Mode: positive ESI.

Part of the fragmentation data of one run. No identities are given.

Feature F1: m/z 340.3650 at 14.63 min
340.3681 -- 100
88.0791 -- 41
102.0961 -- 30
69.0728 -- 13
95.0900 -- 13
97.1010 -- 11
81.0719 -- 9
109.1346 -- 8
198.1958 -- 7
111.1214 -- 7
116.1115 -- 7
83.0903 -- 7
71.0539 -- 6
119.0894 -- 6
135.1156 -- 5
186.1916 -- 5
91.0589 -- 5
176.0508 -- 5
125.1061 -- 5
149.0826 -- 5
200.0471 -- 5
169.0912 -- 5
79.0600 -- 4
269.9805 -- 4
163.1551 -- 4
74.0630 -- 4
131.1322 -- 4
236.0069 -- 4

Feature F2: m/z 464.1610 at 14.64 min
446.1490 -- 100
292.9812 -- 57
305.9886 -- 54
447.1510 -- 21
252.9617 -- 19
293.9878 -- 16
390.0825 -- 16
348.0367 -- 15
362.0497 -- 14
334.0218 -- 13
376.0685 -- 12
448.1444 -- 12
291.9744 -- 10
404.1006 -- 9
306.9922 -- 8
320.0071 -- 8
250.9458 -- 6
294.9787 -- 6
169.9786 -- 6
391.0865 -- 6
220.9901 -- 6
345.1515 -- 6
251.9512 -- 5
307.9850 -- 5
141.9819 -- 4
254.9602 -- 4
379.1371 -- 4
208.9909 -- 3

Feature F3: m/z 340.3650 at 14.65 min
340.3620 -- 100
88.0798 -- 52
83.0906 -- 32
102.0966 -- 30
90.9974 -- 25
69.0734 -- 15
135.1201 -- 14
296.2931 -- 13
83.0531 -- 10
81.0735 -- 10
95.0926 -- 10
108.0875 -- 10
74.0606 -- 9
116.1066 -- 9
116.1225 -- 9
114.0934 -- 8
291.9665 -- 7
117.1163 -- 7
111.0891 -- 7
157.1045 -- 7
112.0488 -- 6
148.1151 -- 6
193.9858 -- 6
91.0601 -- 6
100.0795 -- 6
145.0803 -- 6
167.1505 -- 6
177.0555 -- 6

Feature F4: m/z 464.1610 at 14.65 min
446.1495 -- 100
305.9894 -- 59
292.9813 -- 56
293.9848 -- 24
447.1500 -- 23
252.9610 -- 16
362.0518 -- 16
448.1452 -- 15
348.0356 -- 15
291.9753 -- 14
390.0851 -- 14
376.0710 -- 13
404.0988 -- 12
306.9952 -- 10
334.0199 -- 10
320.0042 -- 9
251.9549 -- 6
169.9777 -- 6
294.9807 -- 6
307.9870 -- 5
220.9892 -- 5
345.1549 -- 5
391.0892 -- 5
141.9818 -- 5
349.0395 -- 5
250.9447 -- 4
377.0741 -- 3
206.9977 -- 3

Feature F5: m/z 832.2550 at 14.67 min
281.0583 -- 100
221.0908 -- 69
355.0781 -- 63
267.0063 -- 51
341.0264 -- 37
147.0712 -- 34
207.0380 -- 19
326.9731 -- 19
356.0765 -- 15
282.0595 -- 15
400.9941 -- 15
149.0487 -- 13
73.0500 -- 9
415.0441 -- 9
268.9854 -- 8
222.0910 -- 8
342.0280 -- 8
283.0583 -- 7
268.0078 -- 6
357.0791 -- 6
148.0709 -- 6
209.0257 -- 5
324.9946 -- 5
225.0467 -- 5
223.0847 -- 4
299.0620 -- 3
343.0253 -- 3
327.9735 -- 3

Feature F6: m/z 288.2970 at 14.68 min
88.0792 -- 100
106.0908 -- 88
70.0686 -- 49
288.2964 -- 42
183.0355 -- 17
259.0773 -- 12
244.2754 -- 11
270.2820 -- 8
188.1445 -- 6
271.2848 -- 6
107.9953 -- 6
250.9754 -- 6
148.0926 -- 6
85.1098 -- 5
122.0790 -- 4
216.1074 -- 4
178.9637 -- 3
57.0728 -- 3
58.0675 -- 3
106.0558 -- 3
143.0881 -- 3
90.0799 -- 3
102.0910 -- 3
264.9890 -- 3
149.0886 -- 3
184.0960 -- 3
202.0898 -- 3
122.1086 -- 3

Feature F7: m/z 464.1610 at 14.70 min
446.1495 -- 100
292.9820 -- 52
305.9894 -- 51
447.1518 -- 25
390.0842 -- 25
293.9866 -- 18
252.9627 -- 17
448.1483 -- 15
376.0672 -- 13
291.9750 -- 12
334.0225 -- 11
362.0497 -- 11
348.0384 -- 10
169.9765 -- 9
250.9460 -- 9
404.1039 -- 8
320.0036 -- 8
345.1523 -- 7
306.9972 -- 7
220.9864 -- 6
251.9567 -- 5
391.0870 -- 5
428.1362 -- 5
363.0580 -- 5
307.9826 -- 5
294.9848 -- 4
392.0799 -- 4
449.1454 -- 4

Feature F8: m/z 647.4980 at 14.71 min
225.0971 -- 100
81.0735 -- 83
95.0896 -- 70
187.0817 -- 66
121.1051 -- 49
109.1046 -- 39
107.0894 -- 39
93.0733 -- 39
251.1128 -- 29
227.1128 -- 29
183.0861 -- 27
105.0734 -- 25
119.0891 -- 25
135.1213 -- 24
79.0580 -- 23
133.1048 -- 22
147.1211 -- 21
149.1379 -- 20
91.0576 -- 16
161.1380 -- 15
123.1204 -- 14
226.0995 -- 14
211.0810 -- 14
209.1004 -- 12
224.0885 -- 12
239.1131 -- 11
159.1212 -- 10
145.1065 -- 10

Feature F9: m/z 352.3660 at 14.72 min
352.3652 -- 100
86.1000 -- 31
156.1444 -- 2
142.1255 -- 2
170.1598 -- 1
95.0892 -- 1
87.1024 -- 1
140.1112 -- 1
84.0854 -- 1
81.0716 -- 1

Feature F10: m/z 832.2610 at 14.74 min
281.0584 -- 100
355.0783 -- 72
221.0908 -- 65
267.0059 -- 45
341.0261 -- 42
147.0701 -- 35
326.9745 -- 18
207.0382 -- 17
282.0593 -- 17
356.0775 -- 15
149.0483 -- 15
73.0506 -- 11
400.9942 -- 11
415.0499 -- 9
222.0922 -- 8
268.9891 -- 8
342.0264 -- 7
357.0770 -- 6
268.0068 -- 6
283.0563 -- 6
343.0208 -- 5
225.0494 -- 4
327.9749 -- 4
401.9956 -- 4
223.0873 -- 4
265.0262 -- 4
148.0714 -- 3
416.0409 -- 3

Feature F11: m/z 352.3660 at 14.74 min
352.3654 -- 100
86.1002 -- 31
156.1449 -- 2
85.1042 -- 1
87.1021 -- 1
112.0770 -- 1
142.1273 -- 1
84.0831 -- 1
140.1133 -- 1

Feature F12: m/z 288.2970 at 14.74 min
88.0805 -- 100
106.0903 -- 59
288.2959 -- 40
70.0692 -- 26
102.0961 -- 10
177.0528 -- 9
250.9633 -- 7
270.2906 -- 7
248.9932 -- 5
166.0660 -- 5
167.0389 -- 4
226.2519 -- 4
245.2727 -- 4
199.0967 -- 4
91.0542 -- 4
109.0793 -- 4
252.9521 -- 4
280.9842 -- 3
107.0950 -- 3
149.0988 -- 3
134.0515 -- 3
134.1017 -- 3
219.0158 -- 3
88.0257 -- 3
124.0872 -- 3
148.0889 -- 3
161.1079 -- 3
78.0285 -- 3

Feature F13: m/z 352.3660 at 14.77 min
352.3648 -- 100
86.1003 -- 22
156.1423 -- 2
142.1261 -- 2
87.1024 -- 1
84.0828 -- 1
89.9417 -- 1
156.0919 -- 1
69.0707 -- 1
211.0074 -- 1
127.1089 -- 1
266.9987 -- 1
285.8995 -- 1
86.9134 -- 1
212.0121 -- 1
270.0656 -- 1

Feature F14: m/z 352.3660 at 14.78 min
352.3658 -- 100
86.1007 -- 33
142.1248 -- 4
84.0718 -- 4
69.0723 -- 3
270.0668 -- 2
85.1053 -- 2
87.1039 -- 2
270.0882 -- 1
84.0877 -- 1
140.1152 -- 1
73.0520 -- 1
95.0887 -- 1
188.0115 -- 1
225.2119 -- 1
80.0639 -- 1
100.9471 -- 1

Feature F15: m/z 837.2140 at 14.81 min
837.2117 -- 100
221.0891 -- 2
281.0581 -- 2
283.0606 -- 2
223.0884 -- 2
209.0333 -- 2
73.0479 -- 2
357.0864 -- 1
267.0074 -- 1
149.0662 -- 1
343.0202 -- 1
268.0052 -- 1
147.0725 -- 1
356.0822 -- 1
222.0920 -- 1
359.0717 -- 1
148.0705 -- 1
282.0609 -- 1
74.0495 -- 1
269.0029 -- 1
285.0608 -- 1
270.9898 -- 1
224.0817 -- 1
417.0432 -- 1
342.0295 -- 1
299.0678 -- 1
225.0569 -- 1
284.0613 -- 1

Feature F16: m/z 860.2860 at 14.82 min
143.0892 -- 100
400.9867 -- 100
281.0580 -- 90
303.1945 -- 77
465.3647 -- 76
701.4472 -- 72
295.1886 -- 70
355.0714 -- 68
631.3936 -- 62
531.2457 -- 58
221.0943 -- 52
545.3708 -- 51
810.9719 -- 51
604.4363 -- 48
689.6014 -- 48
406.3453 -- 45
203.1907 -- 42
405.3386 -- 42
569.3818 -- 42
156.1794 -- 41
401.0070 -- 41
606.3629 -- 41
817.7297 -- 41
269.0006 -- 39
371.1775 -- 39
605.5110 -- 39
446.4473 -- 37
455.2842 -- 37

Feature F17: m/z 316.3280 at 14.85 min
106.0887 -- 100
88.0795 -- 81
316.3235 -- 39
70.0724 -- 25
133.0933 -- 15
219.9996 -- 13
102.0920 -- 12
98.1024 -- 11
298.3132 -- 10
91.0592 -- 10
119.0923 -- 9
140.9755 -- 6
256.2715 -- 6
71.0917 -- 6
157.0763 -- 6
93.0764 -- 5
141.9888 -- 5
89.0749 -- 5
79.0584 -- 5
169.9749 -- 5
211.0258 -- 5
103.0572 -- 5
184.9509 -- 5
212.2532 -- 5
71.0738 -- 4
72.0877 -- 4
109.1107 -- 4
118.9175 -- 4

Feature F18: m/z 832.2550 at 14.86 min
281.0588 -- 100
355.0782 -- 71
221.0911 -- 65
267.0063 -- 42
341.0273 -- 38
147.0703 -- 29
207.0387 -- 20
400.9946 -- 17
326.9738 -- 15
282.0594 -- 15
356.0776 -- 14
268.9909 -- 13
149.0504 -- 10
73.0493 -- 8
268.0047 -- 8
415.0468 -- 7
283.0564 -- 7
222.0932 -- 7
342.0310 -- 6
357.0778 -- 6
327.9727 -- 4
299.0714 -- 4
265.0260 -- 3
285.0168 -- 3
148.0695 -- 3
208.0437 -- 3
324.9941 -- 3
401.9928 -- 2

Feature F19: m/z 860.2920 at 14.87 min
281.0553 -- 100
646.6528 -- 69
858.7046 -- 38
400.9985 -- 36
782.5573 -- 33
432.0950 -- 30
221.0950 -- 29
447.3184 -- 29
797.5741 -- 29
512.1109 -- 29
551.5089 -- 29
715.5447 -- 28
458.3395 -- 27
750.4497 -- 27
602.2360 -- 26
351.1523 -- 25
808.2318 -- 25
192.1118 -- 23
116.0518 -- 22
339.1756 -- 22
631.4094 -- 22
669.9850 -- 22
236.2012 -- 21
325.1816 -- 21
511.5102 -- 21
589.4516 -- 21
732.5903 -- 21
494.4441 -- 21

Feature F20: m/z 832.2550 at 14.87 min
281.0588 -- 100
355.0798 -- 71
221.0905 -- 69
341.0258 -- 47
267.0055 -- 43
147.0697 -- 37
207.0394 -- 18
326.9745 -- 17
282.0588 -- 16
356.0808 -- 16
268.9921 -- 14
149.0503 -- 13
400.9902 -- 12
222.0907 -- 10
415.0463 -- 9
73.0509 -- 8
268.0049 -- 8
283.0547 -- 7
148.0703 -- 6
265.0226 -- 5
357.0781 -- 5
285.0160 -- 4
342.0293 -- 4
209.0212 -- 4
223.0884 -- 4
299.0685 -- 4
327.9755 -- 4
416.0468 -- 3

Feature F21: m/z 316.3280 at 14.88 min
88.0792 -- 100
106.0907 -- 69
70.0706 -- 21
316.3251 -- 19
298.3212 -- 17
102.0964 -- 13
107.0936 -- 11
171.0271 -- 11
100.9544 -- 10
85.1060 -- 10
213.1183 -- 8
81.0739 -- 7
177.1720 -- 7
119.0418 -- 6
299.3138 -- 6
261.1407 -- 6
71.0507 -- 5
98.0655 -- 5
259.8763 -- 5
153.0745 -- 5
251.0544 -- 5
95.0897 -- 5
109.1012 -- 5
152.0625 -- 5
165.9895 -- 5
191.0857 -- 5
106.1332 -- 4
120.0839 -- 4

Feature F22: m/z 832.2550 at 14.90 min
281.0582 -- 100
355.0789 -- 67
221.0909 -- 67
267.0070 -- 42
147.0700 -- 36
341.0266 -- 34
326.9747 -- 23
400.9957 -- 16
282.0589 -- 15
207.0386 -- 15
356.0778 -- 12
149.0495 -- 12
73.0505 -- 10
268.9891 -- 10
222.0906 -- 9
415.0489 -- 9
283.0558 -- 6
268.0077 -- 6
265.0250 -- 6
342.0267 -- 5
324.9957 -- 5
357.0752 -- 4
327.9770 -- 4
225.0509 -- 4
208.0393 -- 3
148.0711 -- 3
223.0858 -- 3
269.9893 -- 3

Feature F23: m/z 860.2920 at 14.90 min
147.0685 -- 100
535.3342 -- 91
276.8297 -- 78
843.8145 -- 77
355.0763 -- 74
758.3152 -- 54
511.0596 -- 53
627.5969 -- 53
281.0605 -- 52
285.0190 -- 49
843.2167 -- 49
816.7670 -- 46
111.0459 -- 45
357.0679 -- 42
232.2131 -- 38
238.1008 -- 38
189.1631 -- 36
267.0072 -- 35
320.2384 -- 35
382.2495 -- 35
387.3415 -- 35
792.4365 -- 35
807.5205 -- 35
267.0186 -- 34
582.4334 -- 34
589.5182 -- 34
803.1483 -- 34
197.0626 -- 33

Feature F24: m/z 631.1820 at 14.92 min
631.1844 -- 100
269.0151 -- 2
264.2675 -- 2
283.0543 -- 1
376.0620 -- 1
264.2840 -- 1
284.0489 -- 1
282.0557 -- 1
73.0497 -- 1
601.3091 -- 1
209.0369 -- 1
302.0840 -- 1
281.0573 -- 1
268.0274 -- 1
301.9507 -- 1
358.0764 -- 1
75.0446 -- 1
67.0583 -- 1
187.1567 -- 1
413.4284 -- 1
292.3105 -- 1
599.2307 -- 1
283.2677 -- 1
512.5725 -- 1
614.4665 -- 1

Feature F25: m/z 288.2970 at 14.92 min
88.0796 -- 100
106.0910 -- 84
288.2960 -- 59
70.0695 -- 49
250.9684 -- 9
270.2857 -- 9
71.0887 -- 8
178.9592 -- 7
148.0899 -- 7
179.0163 -- 7
209.1168 -- 6
102.0962 -- 6
252.2721 -- 5
270.9650 -- 5
186.0932 -- 4
213.0515 -- 4
178.9755 -- 4
222.9786 -- 4
135.0133 -- 4
251.0000 -- 4
222.9483 -- 4
150.0697 -- 4
58.0694 -- 3
214.0907 -- 3
155.9807 -- 3
162.1380 -- 3
169.0226 -- 3
250.0022 -- 3

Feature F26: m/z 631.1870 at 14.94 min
631.1851 -- 100
264.2836 -- 3
211.0192 -- 2
268.9966 -- 2
73.0483 -- 1
299.0827 -- 1
284.0580 -- 1
269.0124 -- 1
358.0674 -- 1
473.5286 -- 1
271.0035 -- 1
151.0504 -- 1
620.0792 -- 1
440.1249 -- 1
225.0735 -- 1
282.2855 -- 1
473.3349 -- 1
147.0634 -- 1
283.0570 -- 1
250.1862 -- 1
267.0091 -- 1
507.4430 -- 1
357.0704 -- 1
296.2026 -- 1
404.1170 -- 1
377.2964 -- 1
264.3091 -- 1
507.2737 -- 1

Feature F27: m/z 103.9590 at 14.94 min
93.0641 -- 100
92.0548 -- 83
78.0373 -- 80
89.0366 -- 58
65.0439 -- 55
77.0398 -- 52
66.0466 -- 33
67.0579 -- 31
77.0482 -- 12

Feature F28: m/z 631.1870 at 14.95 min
631.1841 -- 100
264.2786 -- 7
283.2557 -- 2
282.0575 -- 2
268.0341 -- 2
95.0852 -- 2
435.3291 -- 2
207.0495 -- 2
586.5062 -- 2
133.1050 -- 2
222.1350 -- 1
281.0703 -- 1
359.0706 -- 1
150.0996 -- 1
269.0011 -- 1
103.0817 -- 1
247.0673 -- 1
285.0508 -- 1
289.0288 -- 1
125.0628 -- 1
154.1271 -- 1
209.0271 -- 1
301.0745 -- 1
408.7046 -- 1
435.3911 -- 1
443.1419 -- 1
462.3422 -- 1
81.0749 -- 1

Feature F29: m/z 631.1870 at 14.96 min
631.1823 -- 100
264.2661 -- 5
265.1173 -- 5
266.1880 -- 5
269.0045 -- 5
357.0726 -- 4
433.2663 -- 2
226.0534 -- 2
209.0295 -- 2
281.0598 -- 2
614.5656 -- 2
181.0822 -- 2
358.1196 -- 2
97.1051 -- 2
109.1029 -- 2
582.6048 -- 2
180.1006 -- 2
327.9916 -- 2
356.0862 -- 2
284.0433 -- 1
223.1443 -- 1
268.0960 -- 1
434.1340 -- 1
492.1244 -- 1
585.7461 -- 1
149.1378 -- 1
343.0328 -- 1
389.1070 -- 1

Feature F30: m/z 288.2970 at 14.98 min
106.0908 -- 100
88.0800 -- 85
288.2986 -- 54
70.0689 -- 29
249.0000 -- 10
124.9677 -- 9
102.0969 -- 8
250.9644 -- 7
267.0069 -- 7
170.1081 -- 7
194.0226 -- 7
271.2877 -- 6
230.1527 -- 6
222.9420 -- 6
153.0529 -- 6
252.9653 -- 6
148.0949 -- 5
120.0816 -- 5
103.1273 -- 5
188.0885 -- 4
203.0118 -- 4
244.2647 -- 4
124.0846 -- 4
178.9735 -- 4
225.9830 -- 4
270.9644 -- 4
193.0517 -- 4
141.9805 -- 4

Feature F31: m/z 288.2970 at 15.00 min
88.0797 -- 100
106.0893 -- 55
70.0686 -- 55
288.2981 -- 33
250.9760 -- 15
252.9541 -- 9
270.2883 -- 9
271.2902 -- 9
248.9905 -- 7
99.0883 -- 6
134.1023 -- 5
222.9457 -- 5
85.1094 -- 5
102.0928 -- 5
255.8864 -- 5
271.1740 -- 4
218.0758 -- 4
173.0379 -- 4
86.1104 -- 4
178.9745 -- 3
140.9775 -- 3
180.0105 -- 3
71.0879 -- 3
137.9758 -- 3
157.0858 -- 3
98.9644 -- 3
147.1108 -- 3
224.9226 -- 3

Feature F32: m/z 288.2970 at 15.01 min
88.0800 -- 100
70.0688 -- 69
106.0905 -- 49
288.2964 -- 26
102.0968 -- 19
226.2634 -- 10
152.0280 -- 10
205.0243 -- 9
180.9500 -- 9
141.9894 -- 9
217.1249 -- 9
85.1031 -- 8
249.9863 -- 8
106.1233 -- 7
205.9959 -- 7
179.0031 -- 7
248.0101 -- 7
222.9422 -- 6
250.9962 -- 6
133.0660 -- 4
182.0172 -- 4
124.0923 -- 4
134.0654 -- 4
252.9586 -- 4
93.0577 -- 4
161.1319 -- 4
250.9813 -- 4
104.0696 -- 3

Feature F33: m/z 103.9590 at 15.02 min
92.0498 -- 100
65.0447 -- 18
79.0579 -- 7
92.0743 -- 7
65.0348 -- 6
93.0699 -- 6

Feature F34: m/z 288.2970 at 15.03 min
88.0784 -- 100
106.0917 -- 95
288.2984 -- 62
70.0670 -- 41
102.0945 -- 20
107.0936 -- 12
270.2978 -- 12
144.0861 -- 10
89.0847 -- 9
147.0917 -- 7
248.9878 -- 6
250.9807 -- 6
85.1062 -- 5
149.0886 -- 5
270.2870 -- 5
277.9958 -- 5
226.2553 -- 5
231.9948 -- 5
87.8768 -- 4
252.9623 -- 3
205.0320 -- 3
229.1108 -- 3
270.2735 -- 3
104.0774 -- 3
119.0928 -- 3
167.9641 -- 3
157.0789 -- 3
172.0987 -- 3

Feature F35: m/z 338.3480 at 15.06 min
338.3485 -- 100
96.0812 -- 41
268.3109 -- 40
93.0718 -- 35
83.0889 -- 33
81.0736 -- 33
97.1028 -- 31
310.3530 -- 27
79.0571 -- 26
320.3409 -- 24
109.1052 -- 20
95.0905 -- 19
100.0793 -- 17
72.0847 -- 14
70.0686 -- 12
77.0414 -- 11
211.0325 -- 11
91.0567 -- 10
80.0546 -- 9
311.3561 -- 9
82.0689 -- 9
110.0989 -- 9
86.0588 -- 8
310.1846 -- 8
121.1011 -- 8
94.0781 -- 7
71.0730 -- 7
94.0675 -- 6

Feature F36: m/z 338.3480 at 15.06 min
338.3495 -- 100
320.3419 -- 39
70.0694 -- 24
100.0792 -- 23
310.3518 -- 22
96.0852 -- 19
95.0882 -- 18
69.0721 -- 18
72.0846 -- 18
110.1005 -- 18
97.1057 -- 16
268.3124 -- 13
83.0907 -- 12
268.2963 -- 12
311.3553 -- 11
81.0749 -- 11
135.1237 -- 10
97.0709 -- 10
321.3394 -- 9
105.0749 -- 8
93.0769 -- 7
107.0898 -- 7
233.0003 -- 7
266.2992 -- 7
79.0582 -- 7
120.0878 -- 7
77.0400 -- 6
82.0719 -- 6

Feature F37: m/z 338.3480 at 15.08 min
338.3526 -- 100
320.3388 -- 43
81.0735 -- 22
100.0796 -- 22
268.3050 -- 22
83.0895 -- 21
70.0666 -- 19
95.0896 -- 18
108.0843 -- 13
97.0713 -- 11
84.0792 -- 11
69.0693 -- 9
96.0840 -- 9
111.0783 -- 9
97.1058 -- 9
93.0750 -- 8
310.3702 -- 8
256.1138 -- 7
82.0690 -- 6
91.0584 -- 6
121.1010 -- 6
321.3347 -- 6
72.0828 -- 5
168.1763 -- 5
135.1159 -- 5
310.3506 -- 4
142.1240 -- 4
192.9874 -- 4

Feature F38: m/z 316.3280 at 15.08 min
88.0793 -- 100
106.0907 -- 53
316.3286 -- 32
298.3167 -- 25
237.1136 -- 19
89.0850 -- 17
181.0981 -- 13
70.0691 -- 12
71.0904 -- 11
165.8143 -- 7
275.2781 -- 7
165.9694 -- 7
103.0975 -- 6
199.0611 -- 6
85.1052 -- 6
102.0936 -- 5
115.9656 -- 5
141.9862 -- 5
215.1476 -- 5
232.0010 -- 5
272.3052 -- 5
103.0602 -- 5
171.0177 -- 5
86.0660 -- 5
105.0761 -- 5
114.0470 -- 5

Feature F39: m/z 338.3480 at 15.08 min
338.3499 -- 100
100.0796 -- 47
320.3350 -- 46
70.0682 -- 34
268.3073 -- 24
96.0826 -- 20
93.0752 -- 19
310.3572 -- 18
98.0994 -- 17
321.3390 -- 14
81.0728 -- 14
110.1016 -- 13
83.0887 -- 13
95.0887 -- 13
86.1011 -- 12
108.0823 -- 12
97.1062 -- 11
69.0741 -- 11
102.0963 -- 7
336.3322 -- 7
82.0679 -- 7
80.0550 -- 6
135.1159 -- 6
279.3208 -- 5
109.1079 -- 5
97.0929 -- 5
266.2890 -- 5
107.0896 -- 5

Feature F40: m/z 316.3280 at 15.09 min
88.0788 -- 100
106.0913 -- 63
316.3300 -- 28
298.3093 -- 15
131.0763 -- 10
71.0673 -- 9
84.0841 -- 8
70.0667 -- 8
127.9694 -- 7
89.0836 -- 7
91.0614 -- 7
102.0964 -- 7
214.1106 -- 6
220.9905 -- 5
84.0040 -- 4
143.0771 -- 4
254.2925 -- 4
98.9651 -- 4
160.8389 -- 4
70.0731 -- 4
270.2901 -- 4
89.9621 -- 3
107.0603 -- 3
120.0849 -- 3
216.1038 -- 3
237.1265 -- 3
109.0277 -- 3
116.9125 -- 3

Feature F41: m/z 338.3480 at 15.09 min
338.3488 -- 100
310.3587 -- 27
70.0704 -- 22
320.3440 -- 19
100.0817 -- 18
268.3053 -- 18
69.0715 -- 16
82.0684 -- 14
95.0885 -- 13
72.0862 -- 11
96.0832 -- 10
91.0561 -- 9
81.0747 -- 9
67.0581 -- 7
97.1068 -- 7
320.3253 -- 7
109.1037 -- 7
97.0689 -- 7
93.0758 -- 6
321.3438 -- 6
105.0747 -- 6
121.0915 -- 6
83.0934 -- 5
135.1252 -- 5
107.0793 -- 5
311.3584 -- 4
72.0442 -- 4
71.0540 -- 4

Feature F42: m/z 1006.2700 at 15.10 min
1006.2642 -- 100
1004.2762 -- 2
1004.7245 -- 1

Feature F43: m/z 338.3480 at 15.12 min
338.3530 -- 100
70.0666 -- 44
100.0780 -- 36
79.0573 -- 35
71.0871 -- 18
320.3442 -- 17
268.3050 -- 16
83.0893 -- 16
320.3238 -- 15
95.0894 -- 15
321.3357 -- 15
310.3491 -- 14
93.0706 -- 13
97.0627 -- 13
82.0693 -- 13
121.1028 -- 12
96.0839 -- 11
238.1242 -- 11
81.0693 -- 11
71.0929 -- 11
97.1080 -- 10
98.0715 -- 10
134.1004 -- 9
126.1373 -- 9
128.1124 -- 9
95.0669 -- 8
280.3061 -- 8
69.0730 -- 8

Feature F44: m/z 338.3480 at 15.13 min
338.3484 -- 100
107.0882 -- 44
93.0741 -- 35
100.0792 -- 31
81.0715 -- 31
83.0884 -- 25
291.0052 -- 24
97.1062 -- 22
310.3412 -- 21
69.0738 -- 15
268.3074 -- 14
109.1025 -- 14
85.1042 -- 13
124.1107 -- 11
122.0976 -- 11
71.0737 -- 11
77.0394 -- 11
71.0896 -- 10
320.3432 -- 10
96.0860 -- 10
98.0980 -- 10
140.1426 -- 9
72.0860 -- 9
86.0640 -- 9
114.0992 -- 9
190.0331 -- 9
67.0574 -- 8
79.0634 -- 8

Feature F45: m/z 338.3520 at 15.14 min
338.3510 -- 100
83.0869 -- 62
81.0748 -- 57
93.0742 -- 35
69.0737 -- 30
95.0877 -- 29
79.0562 -- 27
320.3470 -- 24
310.3535 -- 21
153.0767 -- 21
130.1216 -- 20
67.0587 -- 20
86.1012 -- 19
122.1044 -- 19
107.0902 -- 18
70.0686 -- 17
109.1009 -- 17
321.3411 -- 15
77.0436 -- 15
168.1764 -- 15
135.1216 -- 14
98.0699 -- 13
96.0832 -- 12
82.0686 -- 12
85.0634 -- 12
97.1066 -- 12
280.3089 -- 12
84.0913 -- 11

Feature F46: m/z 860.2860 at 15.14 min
494.0067 -- 100
858.7018 -- 63
267.0150 -- 51
448.6503 -- 51
456.3198 -- 51
404.1009 -- 48
328.2462 -- 42
281.0603 -- 41
341.0237 -- 41
263.2751 -- 39
111.1168 -- 37
603.4608 -- 36
305.0565 -- 35
376.0582 -- 34
147.0695 -- 34
355.0794 -- 34
792.7643 -- 31
148.0670 -- 29
386.1307 -- 29
458.0938 -- 29
529.2134 -- 28
147.0594 -- 27
449.1103 -- 27
775.2016 -- 26
563.3746 -- 25
181.1464 -- 25
389.2457 -- 24
429.1459 -- 24

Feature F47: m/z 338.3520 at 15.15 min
338.3514 -- 100
320.3391 -- 48
70.0716 -- 31
93.0708 -- 30
95.0890 -- 22
121.1054 -- 18
100.0798 -- 14
79.0585 -- 14
83.0892 -- 14
72.0855 -- 13
107.0893 -- 13
122.0934 -- 12
114.0948 -- 12
264.2683 -- 10
96.0844 -- 10
95.0761 -- 10
109.1059 -- 9
134.1016 -- 9
269.3182 -- 8
97.0678 -- 8
112.1129 -- 7
93.0812 -- 7
105.0750 -- 7
81.0761 -- 7
119.0897 -- 7
268.3206 -- 7
108.9206 -- 7
168.1412 -- 6

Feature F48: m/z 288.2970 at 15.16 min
288.2968 -- 100
270.2756 -- 34
134.0169 -- 20
106.0891 -- 16
222.9458 -- 14
244.2758 -- 11
102.0953 -- 7
152.9678 -- 7
178.9632 -- 7
271.3078 -- 6
248.9911 -- 6
110.0621 -- 6
124.0923 -- 5
133.0163 -- 5
135.0398 -- 5
184.1121 -- 5
202.9994 -- 5
221.9818 -- 5
230.1040 -- 5
208.1034 -- 5
283.2524 -- 5
167.0796 -- 4
226.2603 -- 4
271.2892 -- 4
118.0656 -- 4
172.9723 -- 4
202.1628 -- 4
250.9754 -- 4

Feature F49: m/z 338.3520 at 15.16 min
338.3515 -- 100
96.0841 -- 59
320.3423 -- 34
100.0799 -- 32
70.0689 -- 27
268.3078 -- 27
95.0924 -- 26
310.3648 -- 25
79.0588 -- 24
321.3429 -- 23
72.0852 -- 19
228.2417 -- 19
84.0857 -- 15
97.1077 -- 15
107.0901 -- 14
109.1026 -- 14
97.0717 -- 14
82.0684 -- 12
93.0722 -- 12
69.0732 -- 11
292.1221 -- 11
77.0424 -- 11
91.0596 -- 11
110.0992 -- 10
108.0891 -- 10
67.0547 -- 9
121.1096 -- 9
135.0110 -- 9

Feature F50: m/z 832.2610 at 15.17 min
281.0586 -- 100
355.0792 -- 70
221.0909 -- 60
267.0073 -- 44
147.0704 -- 35
341.0259 -- 34
326.9744 -- 20
207.0388 -- 16
356.0792 -- 15
282.0585 -- 14
400.9958 -- 14
268.9883 -- 11
149.0503 -- 11
415.0465 -- 9
357.0777 -- 7
73.0502 -- 7
222.0904 -- 7
342.0268 -- 6
268.0085 -- 6
283.0573 -- 6
401.9935 -- 5
223.0864 -- 4
209.0241 -- 4
225.0510 -- 4
265.0260 -- 3
208.0384 -- 3
285.0162 -- 3
299.0672 -- 3

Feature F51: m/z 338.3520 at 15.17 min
338.3517 -- 100
320.3365 -- 42
95.0879 -- 35
70.0684 -- 34
96.0859 -- 32
100.0760 -- 27
82.0696 -- 24
268.3075 -- 23
110.1016 -- 20
81.0733 -- 17
91.0562 -- 16
69.0752 -- 15
135.1200 -- 13
107.0819 -- 12
93.0754 -- 12
321.3445 -- 12
98.1023 -- 12
269.3091 -- 11
93.0680 -- 11
105.0756 -- 11
268.3194 -- 10
268.2959 -- 10
310.3418 -- 10
72.0842 -- 10
224.2409 -- 10
181.1683 -- 9
83.0906 -- 9
99.0819 -- 9
